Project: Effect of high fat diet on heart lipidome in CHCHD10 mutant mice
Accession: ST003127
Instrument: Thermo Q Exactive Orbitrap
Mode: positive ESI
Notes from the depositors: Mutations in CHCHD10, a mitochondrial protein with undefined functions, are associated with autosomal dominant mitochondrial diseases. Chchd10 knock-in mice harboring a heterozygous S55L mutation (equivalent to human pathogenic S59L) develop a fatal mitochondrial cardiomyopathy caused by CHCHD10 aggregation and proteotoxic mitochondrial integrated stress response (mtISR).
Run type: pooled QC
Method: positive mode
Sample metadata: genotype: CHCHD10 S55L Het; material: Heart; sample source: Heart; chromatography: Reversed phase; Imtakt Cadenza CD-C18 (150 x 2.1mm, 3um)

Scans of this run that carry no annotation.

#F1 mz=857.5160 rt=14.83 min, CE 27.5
M/Z,Intensity
86.0963,5
184.0730,100
185.0766,10
283.0183,9

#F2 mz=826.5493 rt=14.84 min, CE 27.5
M/Z,Intensity
86.0963,20
184.0730,100
526.3284,6
527.3311,5
643.4633,5

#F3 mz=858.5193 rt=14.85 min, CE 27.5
M/Z,Intensity
86.0963,5
184.0730,100
185.0765,17
186.0773,4
283.0182,8

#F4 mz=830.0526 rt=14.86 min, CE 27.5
M/Z,Intensity
86.0963,14
146.9815,24
184.0730,100
646.4872,20
647.4903,6

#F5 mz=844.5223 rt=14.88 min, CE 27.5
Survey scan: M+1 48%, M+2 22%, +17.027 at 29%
M/Z,Intensity
86.0963,58
162.9553,100
785.4459,11

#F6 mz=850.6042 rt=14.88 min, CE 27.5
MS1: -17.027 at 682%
M/Z,Intensity
184.0731,100

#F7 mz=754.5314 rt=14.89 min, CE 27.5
M/Z,Intensity
86.0961,5
184.0730,100

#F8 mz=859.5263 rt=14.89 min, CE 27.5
M/Z,Intensity
86.0962,9
184.0730,100
185.0765,24
186.0772,14
283.0184,8

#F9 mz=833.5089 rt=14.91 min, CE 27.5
M/Z,Intensity
86.0963,4
184.0730,100
185.0766,11

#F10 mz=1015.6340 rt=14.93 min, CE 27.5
M/Z,Intensity
86.0963,42
141.9377,4
146.9815,68
222.8780,4
467.4915,5
645.4826,100
646.4908,5
769.4808,9
828.5357,5
894.3051,6

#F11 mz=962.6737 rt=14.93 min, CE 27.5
M/Z,Intensity
102.1273,16
184.0730,100
185.0765,8

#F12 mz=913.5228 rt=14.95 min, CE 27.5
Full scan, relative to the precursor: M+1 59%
M/Z,Intensity
86.0963,33
146.9815,52
290.0317,8
623.5013,10
645.4841,100
646.4879,6
769.4753,25
828.5461,6

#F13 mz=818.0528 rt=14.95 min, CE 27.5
M/Z,Intensity
86.0963,6
184.0730,100

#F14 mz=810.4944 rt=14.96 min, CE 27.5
M/Z,Intensity
86.0963,5
95.0854,4
120.9659,5
164.0079,8
184.0730,100
185.0766,35
186.0774,30
187.0807,5
339.2885,11
625.5177,8
669.4830,8

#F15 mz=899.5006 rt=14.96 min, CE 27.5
M/Z,Intensity
86.0963,30
146.9809,19
253.2243,18
298.9920,100
316.9919,43
339.2893,21
473.1942,17
475.2105,18
553.9763,16
601.5154,27

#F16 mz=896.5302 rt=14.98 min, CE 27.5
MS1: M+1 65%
M/Z,Intensity
86.0962,31
95.0854,5
146.9813,57
337.2719,10
623.5023,5
645.4848,100
769.4763,14
828.5520,5

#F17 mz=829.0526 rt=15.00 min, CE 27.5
M/Z,Intensity
81.0698,4
86.0963,50
95.0854,5
146.9814,100
337.2728,10
489.2380,5
623.5019,6
645.4836,85
646.4868,37
769.4810,7
770.4767,5

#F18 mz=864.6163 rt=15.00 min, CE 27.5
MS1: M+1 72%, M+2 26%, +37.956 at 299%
M/Z,Intensity
184.0730,100

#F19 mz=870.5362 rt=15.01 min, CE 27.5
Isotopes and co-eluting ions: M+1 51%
M/Z,Intensity
86.0963,50
146.9819,6
162.9553,100
526.3275,6
811.4691,5

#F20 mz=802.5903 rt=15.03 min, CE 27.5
M/Z,Intensity
86.0963,31
146.9814,49
184.0730,100
313.2733,7
597.4855,5
619.4680,59
620.4698,5
743.4568,7

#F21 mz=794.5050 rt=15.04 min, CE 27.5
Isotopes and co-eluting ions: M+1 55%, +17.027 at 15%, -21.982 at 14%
M/Z,Intensity
86.0963,30
162.9554,48
184.0730,100
185.0766,12
186.0780,6
195.0022,21
386.2742,7
735.4331,6

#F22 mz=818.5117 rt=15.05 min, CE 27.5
M/Z,Intensity
86.0963,5
184.0730,100

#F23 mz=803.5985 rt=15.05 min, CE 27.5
M/Z,Intensity
86.0964,24
146.9815,38
184.0731,100
185.0763,7
619.4684,7
620.4716,39
744.4602,5

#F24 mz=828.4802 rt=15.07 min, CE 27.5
M/Z,Intensity
86.0963,38
146.9815,85
184.0729,7
337.2729,9
489.2356,5
623.5034,7
645.4841,100
769.4750,9

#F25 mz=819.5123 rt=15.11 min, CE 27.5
M/Z,Intensity
86.0962,6
184.0730,100
185.0767,9

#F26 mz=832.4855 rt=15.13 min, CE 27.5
M/Z,Intensity
184.0730,100

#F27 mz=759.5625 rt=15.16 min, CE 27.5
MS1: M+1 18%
M/Z,Intensity
86.0963,6
184.0730,100
185.0766,30
186.0774,20
575.5034,6

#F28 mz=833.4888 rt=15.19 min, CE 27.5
M/Z,Intensity
86.0963,4
184.0730,100
185.0765,9

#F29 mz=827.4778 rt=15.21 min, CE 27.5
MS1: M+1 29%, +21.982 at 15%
M/Z,Intensity
86.0962,6
146.9816,5
179.9816,7
184.0730,100
185.0766,9
645.4832,6

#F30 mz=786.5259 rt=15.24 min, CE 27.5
M/Z,Intensity
86.0962,5
184.0730,100
185.0765,38
186.0773,38
187.0811,7
601.5173,14
